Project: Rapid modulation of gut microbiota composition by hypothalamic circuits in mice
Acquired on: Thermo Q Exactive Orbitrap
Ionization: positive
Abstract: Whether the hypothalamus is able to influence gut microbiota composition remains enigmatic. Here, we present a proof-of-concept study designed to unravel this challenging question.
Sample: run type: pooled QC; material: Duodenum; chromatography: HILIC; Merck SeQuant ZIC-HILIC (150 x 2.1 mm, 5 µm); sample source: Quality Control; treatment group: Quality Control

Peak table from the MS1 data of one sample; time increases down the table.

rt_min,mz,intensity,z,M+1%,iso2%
28.52,131.0532,3.0e4,-,-,-
28.52,129.1045,2.9e4,-,-,-
28.52,156.0654,2.8e4,-,-,-
28.52,179.1178,2.4e4,-,-,-
28.52,205.8623,2.3e4,-,-,-
28.52,128.1433,2.1e4,-,-,-
28.57,61.0399,4.2e5,-,-,-
28.57,67.0418,4.1e5,-,-,-
28.57,74.0601,2.6e5,-,-,-
28.57,83.0498,5.3e4,-,-,-
28.57,133.0317,3.0e4,-,-,-
28.57,149.0710,2.9e4,-,-,-
28.57,441.3400,2.4e4,-,-,-
28.57,611.5431,2.3e4,-,-,-
28.57,127.0325,2.2e4,-,-,-
28.57,780.3625,2.1e4,-,-,-
28.63,74.0965,8.8e5,-,-,-
28.63,82.0481,8.5e5,1,9,15
28.63,66.0340,2.4e5,-,-,-
28.63,114.0622,7.8e4,-,-,-
28.63,123.0996,3.9e4,-,-,-
28.63,158.1539,3.4e4,-,-,-
28.63,187.1263,3.2e4,-,-,-
28.63,168.1131,3.0e4,-,-,-
28.63,171.1127,2.9e4,-,-,-
28.63,197.1283,2.7e4,-,-,-
28.63,183.1128,2.7e4,-,-,-
28.63,348.2891,2.7e4,-,-,-
28.63,190.1073,2.4e4,-,-,-
28.63,368.3153,2.3e4,-,-,-
28.68,130.1590,7.9e5,-,-,-
28.68,83.0582,7.5e5,-,-,-
28.68,123.0552,5.8e5,-,-,-
28.68,88.0757,5.5e5,-,-,-
28.68,83.0804,3.1e5,-,-,-
28.68,81.0485,5.4e4,-,-,-
28.68,220.9774,4.8e4,-,-,-
28.68,198.9066,4.5e4,-,-,-
28.68,138.0549,4.0e4,-,-,-
28.68,138.0428,3.1e4,-,-,-
